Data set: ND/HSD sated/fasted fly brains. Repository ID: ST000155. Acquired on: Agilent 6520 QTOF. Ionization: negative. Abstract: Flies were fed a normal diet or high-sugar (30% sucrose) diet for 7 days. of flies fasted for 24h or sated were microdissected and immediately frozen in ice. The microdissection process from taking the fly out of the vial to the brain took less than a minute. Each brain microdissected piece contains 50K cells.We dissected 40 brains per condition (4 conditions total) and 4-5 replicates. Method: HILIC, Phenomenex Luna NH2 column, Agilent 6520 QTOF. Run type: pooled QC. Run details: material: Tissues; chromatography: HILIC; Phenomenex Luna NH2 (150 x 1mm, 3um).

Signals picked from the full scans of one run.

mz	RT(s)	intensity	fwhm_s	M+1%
310.310	102	1.0e3	6	-
616.515	102	8.9e2	7	-
334.309	102	7.9e2	6	-
150.933	103	2.2e3	11	-
570.469	103	1.8e3	10	-
404.305	103	1.7e3	3	-
393.269	103	1.6e3	9	-
546.456	103	1.6e3	9	-
585.511	103	1.4e3	8	49
352.322	103	1.1e3	6	-
590.498	103	1.0e3	9	-
669.163	103	9.8e2	14	-
284.271	103	9.5e2	14	-
364.357	103	7.9e2	7	-
302.283	103	7.9e2	7	-
588.481	103	7.5e2	7	-
968.998	103	7.2e2	15	-
544.455	104	2.0e3	9	-
338.270	104	1.8e3	42	-
350.306	104	1.6e3	8	32
671.143	104	1.3e3	7	-
545.456	104	1.2e3	7	-
361.258	104	7.7e2	6	-
397.350	104	7.3e2	22	-
614.538	104	7.2e2	6	-
342.257	105	1.5e3	7	-
290.210	105	1.5e3	5	-
428.341	105	1.5e3	16	-
412.341	105	1.2e3	7	-
449.172	105	1.1e3	5	-
770.568	105	8.6e2	36	-
401.275	105	8.5e2	8	-
328.247	105	7.7e2	6	-
337.216	105	7.4e2	23	-
411.275	106	2.3e3	8	-
804.574	106	2.3e3	9	51
704.460	106	1.9e3	8	44
832.601	106	1.8e3	8	47
768.547	106	1.3e3	32	-
385.173	106	9.9e2	8	-
826.557	106	9.4e2	6	-
727.994	106	8.6e2	20	-
1042.039	106	8.2e2	27	-
720.463	106	7.6e2	6	-
577.345	106	7.3e2	7	-
645.119	106	7.1e2	5	-
784.569	106	6.8e2	6	-
370.261	107	2.3e3	12	21
812.543	107	1.8e3	36	-
802.565	107	1.7e3	8	55
828.576	107	1.6e3	10	-
170.118	107	1.3e3	6	-
675.482	107	8.6e2	9	-
780.550	107	8.2e2	30	-
778.557	107	7.8e2	9	-
669.447	107	7.3e2	12	-
697.478	108	2.4e3	7	-
762.528	108	1.6e3	8	-
765.526	108	1.1e3	7	-
763.522	108	7.6e2	5	-
674.484	108	7.2e2	17	-
374.289	109	2.0e3	10	-
582.344	109	1.5e3	8	-
556.323	109	1.1e3	7	-
579.341	109	9.1e2	11	-
554.322	110	1.8e3	6	-
417.316	110	1.7e3	36	-
854.557	110	1.3e3	33	-
826.538	110	1.0e3	22	76
552.330	110	9.7e2	6	-
682.299	110	9.1e2	25	-
275.107	110	7.3e2	24	-
285.102	111	2.0e3	15	-
698.485	111	2.0e3	13	-
852.539	111	1.5e3	29	55
700.512	111	1.5e3	9	-
578.344	111	1.5e3	12	-
720.490	111	1.4e3	6	-
854.549	111	1.2e3	9	45
878.554	111	9.8e2	28	-
880.566	111	9.5e2	25	-
802.553	111	8.8e2	6	-
141.015	111	8.7e2	13	-
702.541	112	2.1e3	17	-
431.144	112	1.9e3	12	34
686.481	112	1.6e3	5	-
731.560	112	1.5e3	4	-
657.494	112	1.3e3	18	-
710.477	112	1.1e3	6	-
721.480	112	1.1e3	35	-
479.304	112	8.6e2	10	-
328.251	112	6.9e2	9	-
724.506	113	1.2e3	26	-
210.919	113	1.0e3	17	-
249.026	113	9.9e2	11	-
325.015	113	7.1e2	8	-
680.322	113	6.6e2	28	-
174.951	114	1.3e3	13	-
177.040	114	1.2e3	11	-
724.499	114	1.1e3	13	-
116.962	114	1.1e3	12	-
141.017	114	9.4e2	15	-
286.912	114	9.2e2	9	-
402.306	114	7.5e2	7	-
879.554	114	7.1e2	22	-
630.550	115	1.8e3	7	-
171.103	115	1.7e3	45	-
597.512	115	1.4e3	5	-
121.029	115	1.1e3	19	-
703.548	115	1.1e3	20	-
177.041	115	9.4e2	13	-
208.934	115	9.3e2	18	-
637.584	115	8.4e2	8	-
568.498	115	8.1e2	8	-
459.327	115	7.3e2	21	-
653.589	116	1.0e3	12	-
194.905	116	9.7e2	13	-
232.924	117	1.6e3	16	-
129.056	117	1.2e3	38	-
60.018	117	9.8e2	38	-
660.513	118	2.1e3	18	-
631.481	118	1.3e3	16	-
256.236	118	1.1e3	18	-
685.530	118	9.8e2	15	-
577.566	118	7.8e2	5	-
745.556	119	2.4e3	27	-
823.584	119	1.2e3	36	-
609.556	119	9.3e2	17	-
677.523	119	6.9e2	10	-
399.247	119	6.6e2	14	-
661.522	120	1.7e3	20	42
701.511	120	9.6e2	23	-
618.513	120	7.4e2	38	-
567.542	121	1.1e3	24	-
316.248	122	9.1e2	13	-
507.484	122	8.1e2	8	-
374.289	123	1.8e3	36	-
654.584	123	1.3e3	12	-
673.486	124	1.4e3	10	54
431.152	124	1.1e3	5	-
324.236	124	1.1e3	9	-
655.575	124	9.2e2	9	-
524.275	124	9.1e2	21	-
671.145	124	7.1e2	8	-
626.555	125	2.3e3	29	-
695.457	125	1.6e3	17	-
199.167	125	1.5e3	19	-
754.560	125	1.1e3	19	77
631.545	125	1.0e3	16	-
577.559	125	9.3e2	19	-
645.462	125	9.2e2	22	-
762.534	125	7.4e2	18	-
529.460	125	7.3e2	29	-
758.570	126	1.8e3	28	54
832.582	126	1.7e3	21	60
604.523	126	1.6e3	30	-
597.509	126	1.4e3	12	-
830.595	126	1.4e3	27	-
508.476	126	1.2e3	17	-
858.590	126	1.1e3	13	47
813.547	126	1.1e3	20	-
782.565	126	1.1e3	32	62
249.031	126	8.7e2	15	-
394.216	126	7.5e2	10	-
459.329	126	7.5e2	9	-
391.201	127	2.1e3	16	-
247.042	127	2.0e3	32	-
613.542	127	1.7e3	22	50
575.489	127	1.6e3	30	58
447.192	127	1.2e3	8	-
313.257	127	1.0e3	21	-
413.202	127	8.8e2	19	-
691.465	127	7.5e2	12	-
667.316	127	7.5e2	25	-
394.226	127	7.4e2	11	-
598.511	128	2.2e3	37	-
277.225	128	1.9e3	19	-
176.057	128	1.5e3	7	-
673.478	128	1.5e3	37	-
725.511	128	1.5e3	34	-
346.217	128	1.4e3	20	-
731.568	128	1.3e3	23	-
806.562	128	1.2e3	11	-
170.119	128	1.2e3	9	-
860.600	128	1.1e3	14	-
534.488	128	1.1e3	28	-
507.489	128	9.4e2	13	-
315.268	128	8.3e2	12	-
414.290	128	8.3e2	21	-
732.533	128	8.2e2	9	-
85.030	128	8.0e2	31	-
360.197	128	7.6e2	9	-
796.567	128	7.3e2	9	-
326.237	128	6.9e2	14	-
265.107	129	2.2e3	24	-
308.223	129	1.9e3	36	-
544.453	129	1.7e3	23	-
834.585	129	1.6e3	20	46
350.302	129	1.4e3	11	-
858.582	129	1.0e3	18	50
